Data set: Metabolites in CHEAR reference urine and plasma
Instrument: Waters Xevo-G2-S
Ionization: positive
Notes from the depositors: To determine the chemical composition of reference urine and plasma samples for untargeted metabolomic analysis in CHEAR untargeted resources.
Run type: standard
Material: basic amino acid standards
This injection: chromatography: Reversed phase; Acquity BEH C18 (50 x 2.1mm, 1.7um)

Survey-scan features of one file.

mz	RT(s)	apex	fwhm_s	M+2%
253.070	97	3.3e4	47	-
254.065	97	1.3e4	33	-
628.658	97	3.2e3	6	-
755.653	97	2.3e3	23	-
639.651	97	1.5e3	23	-
1173.609	98	1.1e3	14	-
237.044	99	5.5e4	45	-
754.693	99	1.3e4	10	7
756.187	99	7.7e3	26	-
239.044	99	2.8e3	13	-
236.037	99	1.7e3	23	-
502.109	99	1.1e3	18	-
154.063	100	4.0e3	9	-
1005.772	100	1.7e3	19	-
754.733	101	2.6e3	11	-
880.713	101	2.2e3	22	-
504.132	101	1.3e3	9	-
629.177	101	1.3e3	7	-
1005.743	102	2.4e3	14	-
879.723	103	1.9e3	14	-
765.666	103	1.1e3	9	-
1005.309	104	1.4e3	29	-
296.026	104	1.1e3	7	-
1007.233	105	2.1e3	12	-
879.677	105	1.6e3	8	-
501.106	106	4.4e3	12	-
238.051	107	5.0e3	8	-
765.144	107	1.1e3	40	-
154.066	108	4.6e3	49	-
765.682	108	1.6e3	19	-
155.074	108	1.2e3	37	-
1006.189	110	1.4e3	9	-
628.633	110	1.2e3	8	-
880.190	110	1.1e3	12	-
765.185	111	1.6e3	6	-
756.148	112	1.7e3	8	-
291.026	112	1.3e3	16	-
756.225	114	1.6e3	9	-
238.047	115	5.6e3	17	-
765.652	115	1.1e3	17	-
777.162	116	1.7e3	18	-
525.105	116	1.4e3	24	-
396.570	116	1.2e3	10	-
890.711	116	1.2e3	23	-
755.154	117	4.7e3	4	-
754.141	117	3.9e3	8	-
239.041	117	2.9e3	10	-
259.022	117	1.9e3	16	-
757.174	117	1.2e3	5	-
754.689	118	2.9e3	5	-
765.172	118	2.3e3	5	16
275.051	119	2.2e3	43	-
765.203	120	1.4e3	6	-
236.073	121	1.3e4	15	-
251.047	121	1.5e3	12	-
582.082	122	1.7e3	9	-
647.619	122	1.4e3	13	-
186.543	123	1.2e3	6	-
755.187	124	3.7e3	7	-
251.059	125	4.6e3	10	-
168.081	125	1.2e3	24	-
582.105	126	1.6e3	6	-
259.035	127	1.7e3	14	-
598.060	127	1.4e3	8	-
274.049	128	1.6e4	108	-
756.185	128	1.3e3	9	-
598.071	128	1.3e3	22	-
582.095	129	2.0e3	7	-
776.180	129	2.0e3	5	-
275.058	130	1.8e3	8	-
271.038	131	2.6e3	11	-
259.028	131	2.3e3	11	-
102.035	132	1.6e3	5	-
186.539	133	1.5e3	22	-
280.049	133	1.2e3	4	-
776.157	134	1.6e3	19	-
118.088	136	1.3e3	12	-
167.017	136	1.1e3	6	-
118.083	137	1.1e3	7	-
195.543	138	1.2e3	13	-
170.116	139	1.6e3	9	-
186.536	141	1.5e3	6	-
754.177	142	1.1e3	4	-
582.100	143	1.2e3	7	-
501.087	144	1.8e3	18	-
118.087	145	1.2e3	44	-
312.005	146	1.4e3	33	-
279.091	146	1.2e3	11	-
502.113	146	1.1e3	19	-
251.053	149	2.0e3	8	-
582.112	149	1.4e3	17	-
271.033	151	1.6e3	8	-
372.066	152	1.1e3	4	-
253.081	153	4.0e3	11	-
350.981	153	1.2e3	40	-
582.090	154	1.2e3	17	-
501.110	156	4.1e3	55	-
290.016	157	3.0e3	8	19
271.042	157	1.6e3	17	-
296.030	158	3.1e3	9	-
